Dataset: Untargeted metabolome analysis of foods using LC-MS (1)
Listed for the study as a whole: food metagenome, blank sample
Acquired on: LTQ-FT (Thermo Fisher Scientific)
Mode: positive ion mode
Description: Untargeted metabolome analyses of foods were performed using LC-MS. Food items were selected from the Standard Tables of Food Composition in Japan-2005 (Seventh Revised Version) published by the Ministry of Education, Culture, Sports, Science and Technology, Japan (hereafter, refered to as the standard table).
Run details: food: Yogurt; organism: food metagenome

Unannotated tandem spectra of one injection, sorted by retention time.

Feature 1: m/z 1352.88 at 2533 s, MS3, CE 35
1288.2157;1000
1204.5807;694
883.3572;624
1229.7906;295
1318.6100;266
1274.7461;252
495.2924;218
1018.4871;207
755.3733;205
1244.5111;182
1238.8540;172
1193.8674;169
1279.6843;166
884.4656;164
1275.6686;152
1149.6311;151
787.6362;120
1094.4673;109
1104.3425;108
1253.2131;105
973.4425;83
878.5408;83
1235.4473;81
978.8247;80
847.4510;79
1156.6970;79
1265.7971;76
997.4498;74

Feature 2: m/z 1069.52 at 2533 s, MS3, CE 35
883.5194;1000
755.4285;774
623.2312;340
684.4429;330
495.2184;179
980.7854;130
727.3002;116
613.3302;100
809.3584;71
962.6271;43
519.3269;34
424.0541;34

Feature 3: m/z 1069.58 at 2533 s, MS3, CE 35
883.4816;1000
623.4517;358
424.0212;327
755.4482;213
684.3704;175
521.3179;152
467.2338;88
727.4987;82
757.4333;56
809.5525;52
613.0791;33

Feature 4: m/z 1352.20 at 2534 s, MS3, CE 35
1334.5426;1000
1271.5623;947
373.6819;802
1188.9805;516
1157.7272;509
996.6287;431
883.3777;430
1205.0270;313
623.1772;279
672.5398;253
1288.2822;194
526.6448;189
902.8126;169
800.0806;165
944.3612;135
837.2972;109
1077.1461;101
1279.5393;93

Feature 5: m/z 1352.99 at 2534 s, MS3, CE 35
1288.4690;1000
495.4698;691
1244.5635;582
755.2909;483
883.4231;475
1279.8777;449
996.3696;435
623.3386;347
1091.6086;310
1205.2611;292
1143.5039;273
1068.5441;262
624.3607;208
455.4182;201
1121.7291;193
1052.5616;188
691.0823;186
766.2039;171
1204.3289;157
1250.8214;156
978.5981;153
1078.7859;150
1246.3723;144
866.3397;141
1007.4747;135
1337.4128;131
684.3901;131
1252.5720;128

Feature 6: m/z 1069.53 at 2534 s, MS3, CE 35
883.4948;1000
755.5231;707
684.3435;225
495.4039;192
809.5472;117
754.8894;111
623.4547;105
622.8450;74
613.1698;63
656.2900;57
315.4215;53
467.5076;46
727.5128;42
936.9341;38
547.3640;36

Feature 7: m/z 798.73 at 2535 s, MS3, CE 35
668.6879;1000
789.8737;618
760.6533;375
749.0877;351
481.4103;316
685.6186;282
784.6205;274
776.1259;258
757.4374;221
677.5212;207
763.4872;196
684.9055;182
743.0209;174
781.5671;173
659.5264;173
710.4270;167
740.6229;164
565.6487;162
666.1808;146
708.6995;139
675.7714;136
628.1030;126
370.2591;126
764.2651;125
785.3763;122
754.2866;119
649.2462;113
642.2109;112

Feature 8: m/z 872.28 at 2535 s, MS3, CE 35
863.1472;1000
733.4797;674
858.1677;643
741.9881;624
849.8793;574
757.5023;404
855.1555;383
517.4782;374
699.1052;373
813.8888;353
822.3654;345
789.2201;334
692.6705;331
828.2856;329
772.5967;327
854.3222;285
837.0906;230
767.1658;227
628.4168;202
777.5543;179
815.7347;177
787.2477;171
834.3515;171
382.3095;159
823.2150;156
808.2204;155
763.6263;151
792.2125;149

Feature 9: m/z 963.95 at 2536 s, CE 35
833.7169;1000
711.6147;593
708.4122;545
875.4909;204
837.4022;155
911.0571;130
714.3921;130
893.5175;129
709.5007;105
945.7343;98
876.5589;87
890.4675;76
891.1285;65
829.5144;59
902.5928;59
824.6624;58
809.5056;56
854.4230;54
847.1706;44
894.4145;41
838.4079;38
936.9998;35
702.6060;34
505.1980;33
715.6794;33
881.6271;30

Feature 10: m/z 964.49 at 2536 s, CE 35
833.7619;1000
708.3728;588
711.6455;588
834.6334;247
709.4263;246
875.5179;243
837.3755;178
911.0752;167
893.5129;164
714.4577;158
890.6089;153
876.5544;118
847.2878;114
838.4256;112
854.7098;107
809.4606;107
945.7287;107
902.6171;97
894.6447;83
712.6026;75
690.3465;74
715.5863;69
781.1442;65
846.1836;50
829.5078;47
843.6652;42
897.0909;39
891.6239;39

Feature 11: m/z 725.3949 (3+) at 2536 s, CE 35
1021.8793;1000
763.1619;860
936.8228;664
681.5572;478
965.3601;292
650.3449;257
855.2651;142
813.4051;130
1971.2776;120
811.5440;92
1988.0955;83
1985.4584;81
1990.7341;69
1943.7823;65
1996.8402;61
1986.6351;58
1976.9240;54
1972.4008;48
1923.9584;48
643.9776;47
1979.6028;44
812.2774;40
1023.2610;39
1954.8464;38
1928.4559;38
1998.4792;35
764.4881;33
814.4169;33

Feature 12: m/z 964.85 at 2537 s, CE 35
833.9459;1000
711.8544;629
708.4037;505
834.6892;483
709.4217;381
911.3274;310
712.5464;180
837.4038;178
875.4418;164
809.5273;158
714.5076;156
894.5464;131
715.5739;127
876.4462;126
838.3610;123
946.2256;121
891.6168;119
893.5410;97
902.5867;95
846.8849;82
890.9341;78
847.6580;77
781.3935;76
899.8576;71
854.8409;62
825.3914;60
549.5548;58
810.5423;57
